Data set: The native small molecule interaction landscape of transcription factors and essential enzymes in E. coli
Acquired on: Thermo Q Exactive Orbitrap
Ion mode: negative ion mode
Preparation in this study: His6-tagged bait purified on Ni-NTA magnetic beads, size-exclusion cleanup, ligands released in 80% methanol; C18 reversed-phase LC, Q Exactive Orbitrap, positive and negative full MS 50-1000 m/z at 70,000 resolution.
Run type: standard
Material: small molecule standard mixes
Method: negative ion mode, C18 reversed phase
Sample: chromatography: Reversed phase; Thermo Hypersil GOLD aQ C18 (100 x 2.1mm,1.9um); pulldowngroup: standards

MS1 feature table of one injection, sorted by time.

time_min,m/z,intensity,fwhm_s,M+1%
0.61,255.008,1.8e4,5,-
0.63,268.903,7.2e4,31,-
0.63,384.842,6.1e4,27,-
0.63,462.819,5.9e4,13,-
0.63,166.959,5.3e4,26,-
0.63,522.774,5.2e4,13,-
0.63,326.930,4.8e4,11,-
0.63,383.863,4.8e4,13,-
0.63,446.847,4.6e4,12,-
0.63,210.005,4.6e4,28,-
0.63,179.041,4.1e4,17,-
0.63,386.839,4.0e4,13,-
0.63,396.837,3.8e4,27,-
0.63,244.929,3.6e4,29,-
0.63,346.892,3.5e4,13,-
0.63,178.915,3.5e4,18,-
0.63,294.902,3.4e4,30,-
0.63,310.887,3.4e4,22,-
0.63,228.927,3.3e4,32,-
0.63,442.841,3.2e4,16,-
0.63,489.283,3.2e4,22,-
0.63,358.887,3.1e4,16,-
0.63,336.893,3.0e4,15,-
0.63,170.945,2.9e4,9,-
0.63,240.977,2.9e4,27,-
0.63,266.089,2.8e4,13,-
0.63,269.008,2.7e4,9,-
0.63,240.878,2.7e4,27,-
0.63,252.972,2.5e4,10,-
0.63,506.868,2.5e4,15,-
0.63,680.755,2.5e4,10,-
0.63,386.880,2.5e4,14,-
0.63,212.074,2.4e4,39,-
0.63,296.913,2.1e4,26,-
0.63,328.907,2.1e4,10,-
0.65,461.288,6.4e4,21,-
0.65,224.965,5.2e4,26,-
0.65,220.985,4.6e4,22,-
0.65,206.917,4.2e4,21,-
0.65,291.883,4.0e4,18,-
0.65,217.865,3.5e4,18,-
0.65,198.966,3.2e4,40,-
0.65,328.897,2.6e4,14,-
0.65,168.974,2.4e4,23,-
0.65,302.885,2.3e4,8,-
0.65,185.117,2.0e4,7,-
0.67,632.817,7.7e4,5,-
0.67,184.949,6.6e4,36,-
0.67,416.904,6.6e4,4,-
0.67,380.912,6.5e4,4,-
0.67,366.910,6.2e4,6,-
0.67,444.865,5.8e4,9,-
0.67,196.985,5.5e4,30,-
0.67,616.839,5.3e4,5,-
0.67,468.874,4.9e4,17,-
0.67,476.859,4.8e4,4,-
0.67,166.993,4.8e4,34,-
0.67,578.811,4.7e4,4,-
0.67,376.878,4.7e4,4,-
0.67,420.858,4.5e4,4,-
0.67,440.877,3.4e4,8,-
0.67,296.947,3.2e4,11,-
0.67,212.946,2.9e4,31,-
0.67,582.786,2.7e4,4,-
0.67,534.804,2.7e4,10,-
0.67,212.997,2.1e4,23,-
0.68,448.851,7.5e4,13,-
0.68,380.899,7.4e4,9,-
0.68,362.933,7.0e4,7,-
0.68,522.809,7.0e4,6,-
0.68,562.838,7.0e4,7,-
0.68,412.872,6.4e4,5,-
0.68,356.923,6.2e4,6,-
0.68,460.838,5.5e4,4,-
0.68,590.833,5.1e4,4,-
0.68,490.858,5.1e4,8,-
0.68,492.858,5.0e4,7,-
0.68,348.927,4.9e4,6,-
0.68,408.908,4.7e4,5,-
0.68,546.860,4.7e4,5,-
0.68,586.820,4.6e4,4,-
0.68,406.905,4.3e4,4,-
0.68,490.837,4.2e4,4,-
0.68,350.866,4.2e4,5,-
0.68,194.904,4.1e4,35,-
0.68,500.867,4.1e4,4,-
0.68,620.796,3.8e4,4,-
0.68,258.916,3.6e4,7,-
0.68,508.829,3.6e4,13,-
0.68,183.953,3.6e4,31,-
0.68,258.951,2.3e4,30,-
0.72,202.960,4.5e4,36,-
0.73,442.943,5.8e4,5,-
0.73,634.871,4.1e4,4,-
0.75,262.993,7.9e4,6,-
0.75,234.969,7.5e4,6,-
0.75,460.970,7.5e4,4,-
0.75,488.936,7.4e4,6,-
0.75,434.935,7.3e4,5,-
0.75,290.988,7.3e4,5,-
